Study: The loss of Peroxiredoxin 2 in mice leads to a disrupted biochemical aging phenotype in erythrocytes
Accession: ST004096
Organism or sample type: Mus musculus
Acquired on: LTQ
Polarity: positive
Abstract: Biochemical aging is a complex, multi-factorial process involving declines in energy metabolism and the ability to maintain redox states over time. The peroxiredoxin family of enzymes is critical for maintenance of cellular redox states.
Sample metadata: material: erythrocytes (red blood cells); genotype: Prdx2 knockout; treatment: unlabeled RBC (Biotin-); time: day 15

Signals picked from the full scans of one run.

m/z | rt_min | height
143.2 | 5.65 | 1.6e4
866.6 | 5.65 | 1.5e4
792.3 | 5.65 | 5.2e4
177.0 | 5.65 | 3.6e4
256.3 | 5.65 | 3.2e4
878.6 | 5.65 | 2.2e4
860.2 | 5.65 | 1.6e4
612.1 | 5.65 | 1.6e4
236.1 | 5.65 | 1.3e4
740.6 | 5.66 | 4.1e4
443.5 | 5.66 | 3.7e4
306.2 | 5.66 | 3.5e4
737.5 | 5.66 | 3.3e4
350.3 | 5.66 | 2.4e4
191.2 | 5.66 | 2.1e4
295.2 | 5.66 | 2.0e4
188.1 | 5.66 | 1.9e4
216.1 | 5.66 | 1.8e4
228.1 | 5.66 | 1.8e4
237.2 | 5.66 | 1.7e4
465.4 | 5.66 | 1.2e4
550.8 | 5.66 | 1.2e4
265.0 | 5.66 | 1.2e4
758.5 | 5.66 | 4.4e4
133.1 | 5.66 | 2.5e4
335.3 | 5.66 | 2.4e4
533.4 | 5.66 | 2.3e4
825.0 | 5.66 | 2.1e4
776.6 | 5.66 | 1.9e4
775.6 | 5.66 | 1.6e4
329.4 | 5.67 | 5.9e4
196.0 | 5.67 | 5.5e4
206.2 | 5.67 | 3.9e4
722.5 | 5.67 | 3.5e4
740.1 | 5.67 | 2.1e4
554.4 | 5.67 | 2.0e4
652.5 | 5.67 | 2.0e4
371.7 | 5.67 | 1.9e4
424.2 | 5.67 | 1.9e4
791.5 | 5.67 | 1.6e4
